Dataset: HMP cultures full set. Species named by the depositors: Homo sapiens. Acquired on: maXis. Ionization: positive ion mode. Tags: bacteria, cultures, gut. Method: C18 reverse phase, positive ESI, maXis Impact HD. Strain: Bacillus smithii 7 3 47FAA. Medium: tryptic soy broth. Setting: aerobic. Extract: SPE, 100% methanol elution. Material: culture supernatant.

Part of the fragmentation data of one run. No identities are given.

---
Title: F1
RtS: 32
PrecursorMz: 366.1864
mz: [105.0634,106.0671,122.0912,123.0947,125.0659,181.0945,182.0983,245.0949,246.0975]
RelativeIntensity: [63,6,93,5,10,100,8,55,5]

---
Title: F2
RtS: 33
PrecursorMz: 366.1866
mz: [105.0634,122.0910,123.0939,125.0660,181.0944,182.0978,245.0945,246.0960]
RelativeIntensity: [65,100,9,8,100,8,65,6]

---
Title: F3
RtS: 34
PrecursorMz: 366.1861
mz: [86.0891,105.0633,106.0660,120.0755,122.0910,123.0949,125.0658,153.1000,166.0577,181.0941,182.0955,223.1537,245.0939,246.0914,251.1472]
RelativeIntensity: [5,83,6,5,92,5,10,5,5,100,10,4,58,6,8]

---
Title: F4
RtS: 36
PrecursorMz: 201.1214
mz: [86.0881,87.0919,95.0411,96.9330,114.0375,114.0881,128.1041,141.0924,153.0985,154.0946,155.1063,156.0979,157.1046,171.1091,172.9629,173.1243,183.1135,201.1211]
RelativeIntensity: [40,4,2,2,2,6,10,2,6,2,2,4,2,5,2,36,3,100]

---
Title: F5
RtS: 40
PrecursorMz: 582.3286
mz: [84.0355,84.0736,129.0603,129.0973,130.0999,195.0742,215.1382,240.1318,351.1591,368.1954,369.1993,465.2502,564.3180,582.3281]
RelativeIntensity: [3,10,4,38,3,2,10,7,2,6,2,2,2,100]

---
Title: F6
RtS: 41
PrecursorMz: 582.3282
mz: [84.0362,84.0728,129.0621,129.0972,130.1016,215.1373,240.1334,368.1936,465.2505,582.3288]
RelativeIntensity: [3,9,4,36,2,11,4,6,2,100]

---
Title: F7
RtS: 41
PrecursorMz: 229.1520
mz: [86.0887,113.1006,116.0642,141.0970,169.0935,211.1052,212.1088,229.1525]
RelativeIntensity: [18,5,25,20,14,100,14,57]

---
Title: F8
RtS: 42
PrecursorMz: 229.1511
mz: [85.0299,86.0880,113.0269,113.1006,116.0625,117.0649,141.0956,169.0922,211.1038,212.1067,229.1509]
RelativeIntensity: [10,57,4,8,55,4,42,20,100,11,78]

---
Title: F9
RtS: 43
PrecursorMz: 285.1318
mz: [82.0420,83.0506,84.0729,94.0410,95.0525,110.0640,111.0615,116.0635,120.0736,121.0757,138.0588,143.1110,166.0558,212.1143,213.1166,257.1389,268.1088,285.1319]
RelativeIntensity: [6,3,3,3,4,52,3,15,14,4,3,3,6,14,3,11,6,100]

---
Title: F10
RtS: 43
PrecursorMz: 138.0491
mz: [93.0493,94.0564,105.0373,108.0640,109.0683,110.0723,120.0406,121.0231,121.0689,122.0713,138.0490]
RelativeIntensity: [1,6,1,1,11,1,2,1,27,1,100]

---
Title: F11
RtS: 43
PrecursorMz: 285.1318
mz: [82.0434,83.0511,84.0728,86.0888,93.0356,110.0634,116.0645,120.0750,143.1125,166.0583,171.1066,212.1138,213.1225,224.1160,257.1357,258.1375,268.1077,285.1312]
RelativeIntensity: [4,3,3,2,2,40,7,16,6,5,3,11,2,2,10,2,5,100]

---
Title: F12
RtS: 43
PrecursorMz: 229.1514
mz: [85.0321,86.0881,87.0889,113.0983,116.0633,117.0647,129.0970,132.0941,141.0972,169.0915,181.0963,183.1495,185.1599,211.1057,212.1113,229.1495]
RelativeIntensity: [12,100,4,4,93,5,5,6,36,18,5,4,5,66,4,55]

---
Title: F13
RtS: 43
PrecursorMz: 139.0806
mz: [108.0614,109.0683,110.0745,120.0418,121.0695,139.0806]
RelativeIntensity: [4,16,2,2,44,100]

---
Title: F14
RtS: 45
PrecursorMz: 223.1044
mz: [86.0868,88.0302,99.0040,115.0805,120.0741,121.0768,142.1077,166.0815,167.0846,177.0967,185.1577,213.0815,213.1541,223.1049]
RelativeIntensity: [22,11,5,5,100,9,4,81,7,25,12,6,11,11]

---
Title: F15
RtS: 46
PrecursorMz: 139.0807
mz: [94.0569,96.0604,108.0626,109.0683,110.0755,121.0684,139.0805]
RelativeIntensity: [2,2,2,16,2,36,100]

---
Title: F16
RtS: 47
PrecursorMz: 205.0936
mz: [118.0583,132.0746,143.0670,144.0751,146.0546,159.0868,170.0557,188.0667,189.0702,205.0936]
RelativeIntensity: [15,6,7,10,32,9,4,100,13,7]

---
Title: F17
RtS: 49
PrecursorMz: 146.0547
mz: [91.0462,117.0499,118.0587,119.0627,146.0543]
RelativeIntensity: [11,11,87,5,100]

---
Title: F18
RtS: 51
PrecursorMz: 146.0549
mz: [91.0457,117.0485,118.0588,119.0582,128.0428,146.0548]
RelativeIntensity: [21,5,68,6,3,100]

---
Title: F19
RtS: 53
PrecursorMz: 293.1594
mz: [83.0514,86.0863,95.0523,109.0578,120.0489,120.0755,125.1024,130.0595,134.0655,136.0826,137.1016,139.1195,219.1567,220.1603,221.1755,247.1507,265.1673,293.1573]
RelativeIntensity: [20,18,15,12,12,18,12,12,17,18,25,19,64,15,26,50,17,100]

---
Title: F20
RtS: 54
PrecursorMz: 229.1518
mz: [85.0312,86.0886,87.0940,105.0639,113.0270,113.1003,116.0643,141.0969,169.0921,211.1040,212.1121,229.1514]
RelativeIntensity: [7,58,7,4,7,15,100,24,16,94,10,46]

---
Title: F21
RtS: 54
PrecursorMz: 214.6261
mz: [83.0502,84.0360,85.0402,86.0864,87.0947,98.0889,115.0791,116.0133,119.0479,130.0438,148.0922,157.1318,169.0847,170.0934,171.0000,183.1427,187.1153,210.0179]
RelativeIntensity: [9,82,14,75,8,11,39,8,10,100,10,44,8,8,9,9,8,10]

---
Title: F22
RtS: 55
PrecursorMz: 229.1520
mz: [86.0879,113.0299,113.1001,116.0643,141.0974,169.0930,211.1054,229.1519]
RelativeIntensity: [42,5,4,100,11,16,38,46]

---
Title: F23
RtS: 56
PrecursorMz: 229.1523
mz: [85.0308,86.0892,113.0249,113.1033,116.0646,117.0668,132.0925,141.0980,169.0910,211.1090,229.1520]
RelativeIntensity: [6,63,7,15,100,10,6,19,12,21,39]

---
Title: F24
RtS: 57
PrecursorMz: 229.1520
mz: [84.0721,86.0886,116.0647,117.0696,125.0659,181.0957,204.9606,211.1026,212.1143,229.1526]
RelativeIntensity: [6,60,100,6,5,8,5,12,4,58]

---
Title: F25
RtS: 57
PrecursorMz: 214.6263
mz: [84.0356,84.0720,115.0771,126.0724,130.0446,157.1294,159.0866,169.1314,175.0623,177.0988,181.9861,182.0413,184.1054,185.1182,188.0653,195.1100,213.0986,213.1214]
RelativeIntensity: [81,22,16,16,100,33,19,23,17,24,17,18,16,28,33,29,23,47]

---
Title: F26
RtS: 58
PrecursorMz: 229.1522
mz: [84.0722,86.0892,87.0903,113.1023,116.0643,117.0561,132.0982,211.1084,229.1536]
RelativeIntensity: [6,79,4,5,100,5,7,6,44]

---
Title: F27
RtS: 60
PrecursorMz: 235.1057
mz: [86.0888,91.0454,105.0618,114.0376,120.0741,121.0765,122.0786,144.0528,144.0702,160.0714,162.0847,189.0979,207.1082,208.1138,235.1042]
RelativeIntensity: [6,7,5,4,81,10,4,4,4,4,8,6,54,9,100]

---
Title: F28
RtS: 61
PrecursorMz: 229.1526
mz: [84.0374,86.0880,110.0661,116.0629,125.0624,158.1148,181.0887,188.1035,197.0860,211.1054,212.1083,223.1012,229.1496]
RelativeIntensity: [6,54,5,100,6,4,8,4,5,5,7,5,57]

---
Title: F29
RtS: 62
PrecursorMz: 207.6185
mz: [83.0762,84.0362,85.0392,86.0882,101.0669,102.0478,115.0802,119.0567,120.0730,130.0430,131.0492,143.1123,145.0834,147.0603,162.0870,179.0948,189.0705,199.1024]
RelativeIntensity: [8,64,11,100,16,22,34,21,8,92,14,58,9,12,8,8,66,18]

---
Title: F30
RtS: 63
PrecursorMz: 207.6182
mz: [84.0360,85.0408,86.0892,101.0649,115.0806,130.0437,131.0464,133.0844,142.1169,143.1114,147.0566,147.0732,170.0584,171.0630,171.1047,181.0939,189.0629,189.0899]
RelativeIntensity: [51,16,48,17,18,100,14,6,8,32,12,16,13,7,14,8,14,8]
